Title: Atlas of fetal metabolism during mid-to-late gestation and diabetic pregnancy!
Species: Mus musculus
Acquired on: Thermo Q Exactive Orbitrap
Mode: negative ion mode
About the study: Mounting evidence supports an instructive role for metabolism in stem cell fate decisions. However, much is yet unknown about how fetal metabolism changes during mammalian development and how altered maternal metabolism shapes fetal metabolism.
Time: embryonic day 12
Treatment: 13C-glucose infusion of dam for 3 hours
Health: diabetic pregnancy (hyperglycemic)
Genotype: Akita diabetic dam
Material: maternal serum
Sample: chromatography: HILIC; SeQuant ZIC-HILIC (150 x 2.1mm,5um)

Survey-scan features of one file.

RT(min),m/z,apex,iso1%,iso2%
4.26,246.0776,1.4e5,25,-
4.26,115.0188,1.1e5,-,-
4.26,203.0696,6.1e4,-,-
4.26,116.9578,5.6e4,-,-
4.26,179.0544,5.4e4,-,-
4.26,339.0805,5.4e4,-,-
4.26,187.0123,4.8e4,-,-
4.26,184.9324,4.3e4,-,-
4.26,160.0383,3.9e4,-,-
4.26,175.0232,2.3e4,-,-
4.26,181.0596,2.2e4,-,-
4.32,92.0565,3.5e5,-,-
4.32,236.0841,2.6e5,-,-
4.32,238.0910,1.7e5,-,-
4.32,188.0502,1.3e5,-,-
4.32,233.0821,1.2e5,-,-
4.32,328.0436,9.6e4,-,-
4.32,94.0483,8.6e4,-,-
4.32,92.0365,7.0e4,-,-
4.32,174.0390,6.8e4,-,-
4.32,152.0336,6.1e4,-,-
4.32,252.0336,5.7e4,-,-
4.32,360.1393,4.8e4,-,-
4.32,167.0332,4.7e4,-,-
4.32,240.0976,3.9e4,-,-
4.32,236.0917,3.5e4,-,-
4.32,167.0522,3.4e4,-,-
4.32,94.9689,3.3e4,-,-
4.32,411.1068,3.3e4,-,-
4.32,229.0816,3.2e4,-,-
4.32,377.1398,3.0e4,-,-
4.32,244.1176,3.0e4,-,-
4.37,89.0282,3.6e5,-,-
4.37,92.0429,3.6e5,-,-
4.37,263.0217,2.8e5,-,-
4.37,103.0274,2.8e5,-,-
4.37,103.0504,2.4e5,-,-
4.37,90.0359,2.2e5,-,-
4.37,250.0376,2.1e5,-,-
4.37,237.0874,1.9e5,-,-
